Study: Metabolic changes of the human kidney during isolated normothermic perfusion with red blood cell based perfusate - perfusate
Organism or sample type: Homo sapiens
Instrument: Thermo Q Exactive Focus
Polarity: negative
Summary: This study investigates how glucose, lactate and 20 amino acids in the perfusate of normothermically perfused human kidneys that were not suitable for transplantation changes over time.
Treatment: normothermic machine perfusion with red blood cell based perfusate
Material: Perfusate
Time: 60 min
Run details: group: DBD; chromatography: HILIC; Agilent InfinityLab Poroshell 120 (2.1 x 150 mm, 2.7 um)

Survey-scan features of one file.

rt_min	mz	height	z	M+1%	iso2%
11.80	450.845	2.5e5	-	-	-
11.80	548.844	1.8e5	-	-	-
11.80	105.019	1.7e5	-	-	-
11.80	636.822	1.6e5	-	-	-
11.80	70.419	1.4e5	-	-	-
11.80	579.796	1.2e5	-	-	-
11.81	410.833	9.8e4	-	-	-
11.81	711.361	8.8e4	-	-	-
11.81	640.003	2.0e5	-	-	-
11.81	79.966	8.2e4	-	-	-
11.82	111.009	1.8e5	-	-	-
11.82	202.988	1.6e5	-	-	-
11.82	348.105	1.1e5	-	-	-
11.82	350.049	9.6e4	-	-	-
11.82	357.910	1.6e5	-	-	-
11.82	118.998	7.6e4	-	-	-
11.83	205.035	2.6e5	-	-	-
11.83	908.350	1.5e5	-	-	-
11.83	117.019	1.0e5	-	-	-
11.83	394.836	2.7e5	-	-	-
11.83	276.880	1.9e5	-	-	-
11.84	268.938	1.2e5	-	-	-
11.84	403.832	2.5e5	-	-	-
11.84	284.267	1.4e5	-	-	-
11.85	342.938	2.3e5	-	-	-
11.85	751.832	8.4e4	-	-	-
11.86	412.847	1.8e5	-	-	-
11.86	802.797	1.7e5	-	-	-
11.86	813.964	1.1e5	-	-	-
11.86	195.935	2.3e5	-	-	-
11.86	349.099	1.1e5	-	-	-
11.87	159.102	1.7e5	-	-	-
11.87	79.966	6.0e4	-	-	-
11.87	159.893	1.2e5	-	-	-
11.87	118.999	7.0e4	-	-	-
11.88	196.895	1.7e5	-	-	-
11.88	201.026	1.6e5	-	-	-
11.88	732.390	1.2e5	-	-	-
11.88	171.103	1.1e5	-	-	-
11.88	496.025	1.9e5	-	-	-
11.88	101.060	4.5e4	-	-	-
11.89	276.886	1.3e5	-	-	-
11.89	256.871	1.3e5	-	-	-
11.89	359.108	9.3e4	-	-	-
11.89	235.923	8.5e4	-	-	-
11.90	115.003	5.4e4	-	-	-
11.90	164.011	1.5e5	-	-	-
11.90	164.895	9.9e4	-	-	-
11.90	270.908	9.7e4	-	-	-
11.90	714.817	8.4e4	-	-	-
11.90	111.000	6.6e4	-	-	-
11.91	393.877	2.3e5	-	-	-
11.91	162.893	1.5e5	-	-	-
11.91	138.013	1.1e5	-	-	-
11.91	307.875	9.7e4	-	-	-
11.91	585.970	7.9e4	-	-	-
11.91	351.099	2.6e5	-	-	-
11.91	196.914	2.0e5	-	-	-
11.92	313.355	1.1e5	-	-	-
11.92	290.107	7.0e4	-	-	-
11.92	727.792	4.5e4	-	-	-
11.92	171.102	1.1e5	-	-	-
11.92	217.002	1.1e5	-	-	-
11.92	88.040	7.1e4	-	-	-
11.93	76.979	1.6e5	-	-	-
11.93	713.836	7.3e4	-	-	-
11.93	131.071	5.2e4	-	-	-
11.93	902.749	5.2e4	-	-	-
11.93	388.829	6.1e4	-	-	-
11.94	138.020	4.6e4	-	-	-
11.95	85.029	8.3e4	-	-	-
11.95	312.965	4.7e4	-	-	-
11.95	819.871	7.3e4	-	-	-
11.95	118.999	6.4e4	-	-	-
11.96	115.003	5.4e4	-	-	-
11.96	312.857	7.4e4	-	-	-
11.97	351.091	1.7e5	-	-	-
11.97	167.057	1.3e5	-	-	-
11.97	373.905	5.7e4	-	-	-
11.97	125.900	5.3e4	-	-	-
11.97	156.998	2.6e5	-	-	-
11.97	194.409	1.1e5	-	-	-
11.97	157.087	8.8e4	-	-	-
11.97	995.325	8.2e4	-	-	-
11.97	160.893	7.8e4	-	-	-
11.97	813.964	7.7e4	-	-	-
11.97	86.974	5.5e4	-	-	-
11.97	801.816	4.4e4	-	-	-
11.98	313.356	8.6e4	-	-	-
11.98	111.000	6.0e4	-	-	-
11.98	111.020	4.5e4	-	-	-
11.98	315.253	5.7e4	-	-	-
11.98	508.873	4.6e4	-	-	-
11.99	302.836	6.4e4	-	-	-
11.99	164.895	7.5e4	-	-	-
11.99	503.160	5.3e4	-	-	-
12.00	119.069	5.8e4	-	-	-
12.00	819.871	4.7e4	-	-	-
12.00	393.856	7.3e4	-	-	-
12.01	348.104	1.3e5	-	-	-
